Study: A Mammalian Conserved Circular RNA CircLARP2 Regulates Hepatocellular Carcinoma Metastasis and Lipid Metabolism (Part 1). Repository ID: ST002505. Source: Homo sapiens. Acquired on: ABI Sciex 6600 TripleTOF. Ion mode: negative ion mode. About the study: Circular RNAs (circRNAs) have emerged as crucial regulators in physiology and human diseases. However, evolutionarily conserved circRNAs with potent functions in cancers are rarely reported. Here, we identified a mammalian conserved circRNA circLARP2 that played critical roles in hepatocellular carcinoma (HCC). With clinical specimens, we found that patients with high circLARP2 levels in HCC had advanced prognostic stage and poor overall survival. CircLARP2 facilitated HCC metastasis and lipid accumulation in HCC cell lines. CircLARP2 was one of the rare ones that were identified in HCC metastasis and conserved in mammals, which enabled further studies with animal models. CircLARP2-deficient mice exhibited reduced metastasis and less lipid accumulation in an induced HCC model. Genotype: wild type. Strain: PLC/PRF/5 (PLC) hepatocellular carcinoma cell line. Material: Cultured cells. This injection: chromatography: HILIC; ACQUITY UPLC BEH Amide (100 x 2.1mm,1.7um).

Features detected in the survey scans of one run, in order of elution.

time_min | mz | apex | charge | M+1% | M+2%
13.26 | 1075.6583 | 9.8e4 | - | - | -
13.26 | 988.6653 | 9.4e4 | - | - | -
13.28 | 870.6636 | 1.1e6 | - | - | -
13.28 | 900.6737 | 6.8e5 | - | - | -
13.28 | 784.6250 | 2.0e5 | - | - | -
13.28 | 885.7107 | 1.7e5 | - | - | -
13.28 | 856.6308 | 1.1e5 | - | - | -
13.28 | 777.5518 | 9.1e4 | - | - | -
13.30 | 768.5940 | 9.5e5 | 1 | 51 | 12
13.30 | 912.6324 | 3.8e5 | - | - | -
13.30 | 1672.3711 | 1.7e5 | 1 | 96 | 58
13.30 | 836.5840 | 1.6e5 | 1 | 50 | -
13.30 | 980.6209 | 1.3e5 | - | - | -
13.30 | 876.6627 | 9.1e4 | - | - | -
13.32 | 877.7059 | 4.7e5 | 1 | 49 | -
13.32 | 1714.3432 | 2.6e5 | 1 | 96 | 74
13.32 | 959.6605 | 1.9e5 | 1 | 69 | -
13.32 | 1655.3570 | 1.5e5 | 1 | 94 | -
13.32 | 846.1239 | 1.5e5 | 1 | 55 | -
13.32 | 938.6458 | 1.3e5 | - | - | -
13.32 | 1782.3283 | 1.1e5 | 1 | 115 | 68
13.32 | 1645.3239 | 9.5e4 | - | - | -
13.32 | 1723.3417 | 9.2e4 | 1 | 105 | -
13.34 | 975.6375 | 6.5e5 | 1 | 60 | 17
13.34 | 1646.3575 | 5.0e5 | 1 | 99 | 56
13.34 | 1043.6250 | 4.0e5 | 1 | 58 | 20
13.34 | 894.6610 | 3.6e5 | 1 | 50 | -
13.34 | 862.6688 | 3.2e5 | 1 | 66 | 33
13.34 | 929.6420 | 2.2e5 | 1 | 92 | -
13.34 | 1168.7992 | 1.9e5 | 1 | 70 | -
13.35 | 835.6504 | 7.8e5 | 1 | 46 | 33
13.35 | 1049.6422 | 4.9e5 | 1 | 55 | 22
13.35 | 903.6382 | 3.1e5 | 1 | 57 | 53
13.35 | 858.6273 | 2.3e5 | 1 | 49 | -
13.35 | 1117.6297 | 1.9e5 | 1 | 56 | -
13.35 | 1111.6133 | 1.8e5 | 1 | 62 | -
13.35 | 971.6227 | 1.6e5 | 1 | 57 | 54
13.35 | 997.6281 | 1.3e5 | 1 | 73 | -
13.35 | 1238.8202 | 9.7e4 | 1 | 92 | -
13.37 | 1357.7990 | 3.6e5 | 1 | 80 | 49
13.37 | 716.6236 | 2.0e5 | - | - | -
13.37 | 1243.8057 | 1.7e5 | 1 | 83 | 30
13.37 | 898.5986 | 1.5e5 | 1 | 69 | 34
13.37 | 1425.7879 | 1.3e5 | 1 | 63 | -
13.37 | 1279.7832 | 1.2e5 | 1 | 54 | 77
13.37 | 1305.7802 | 1.2e5 | - | - | -
13.37 | 1351.7816 | 1.0e5 | 1 | 90 | -
13.39 | 1274.8012 | 6.8e5 | 1 | 73 | 30
13.39 | 1160.8081 | 4.7e5 | 1 | 71 | 29
13.39 | 1211.7957 | 4.3e5 | 1 | 72 | 63
13.39 | 316.9489 | 2.4e5 | - | - | -
13.39 | 378.9196 | 2.0e5 | - | - | -
13.39 | 1342.7896 | 1.7e5 | 1 | 72 | -
13.39 | 1196.7867 | 1.6e5 | - | - | -
13.39 | 230.9562 | 1.4e5 | - | - | -
13.39 | 1373.7667 | 9.1e4 | - | - | -
13.41 | 813.6705 | 1.4e5 | - | - | -
13.41 | 888.6331 | 1.3e5 | 1 | 58 | -
13.41 | 379.2698 | 1.1e5 | - | - | -
13.41 | 760.6259 | 1.0e5 | - | - | -
13.42 | 820.6469 | 1.2e6 | 1 | 57 | 17
13.42 | 780.5941 | 4.6e5 | 1 | 57 | -
13.42 | 620.6006 | 4.4e5 | 1 | 44 | -
13.42 | 656.5792 | 3.8e5 | - | - | -
13.42 | 256.9558 | 2.8e5 | - | - | -
13.42 | 734.5942 | 2.3e5 | 1 | 49 | -
13.44 | 696.6179 | 6.6e5 | 1 | 50 | -
13.44 | 683.5981 | 4.1e5 | 1 | 33 | -
13.44 | 1225.8323 | 1.6e5 | - | - | -
13.44 | 990.7190 | 1.5e5 | - | - | -
13.44 | 650.6114 | 1.3e5 | - | - | -
13.44 | 311.0208 | 9.8e4 | - | - | -
13.46 | 1202.7801 | 9.1e5 | 1 | 73 | 33
13.46 | 810.6857 | 8.1e5 | 1 | 65 | -
13.46 | 657.5810 | 6.9e5 | 1 | 41 | 14
13.46 | 873.6785 | 6.3e5 | - | - | -
13.46 | 594.5849 | 5.8e5 | 1 | 42 | -
13.46 | 630.5621 | 4.1e5 | 1 | 47 | 35
13.46 | 708.5772 | 3.1e5 | 1 | 38 | -
13.46 | 1233.7034 | 2.4e5 | 1 | 58 | 29
13.46 | 1398.8982 | 2.2e5 | - | - | -
13.46 | 1294.7736 | 1.8e5 | 1 | 82 | -
13.46 | 1218.7482 | 1.8e5 | - | - | -
13.46 | 654.5819 | 1.5e5 | - | - | -
13.46 | 1262.7042 | 1.2e5 | - | - | -
13.46 | 301.9187 | 1.1e5 | - | - | -
13.48 | 206.9728 | 1.1e6 | - | - | -
13.48 | 1197.7884 | 1.1e6 | 1 | 72 | 33
13.48 | 637.5911 | 9.1e5 | 1 | 46 | -
13.48 | 1264.7568 | 8.8e5 | 1 | 97 | 49
13.48 | 1310.7558 | 7.5e5 | 1 | 81 | 39
13.48 | 924.6776 | 4.4e5 | 1 | 68 | 36
13.48 | 988.7027 | 2.7e5 | 1 | 62 | -
13.48 | 1034.7422 | 2.0e5 | - | - | -
13.48 | 1232.7619 | 2.0e5 | - | - | -
13.48 | 900.7171 | 1.5e5 | - | - | -
13.48 | 627.5622 | 1.2e5 | - | - | -
13.48 | 1302.6991 | 1.2e5 | - | - | -
13.48 | 1219.8101 | 1.2e5 | 1 | 72 | -
13.48 | 806.5859 | 1.1e5 | - | - | -
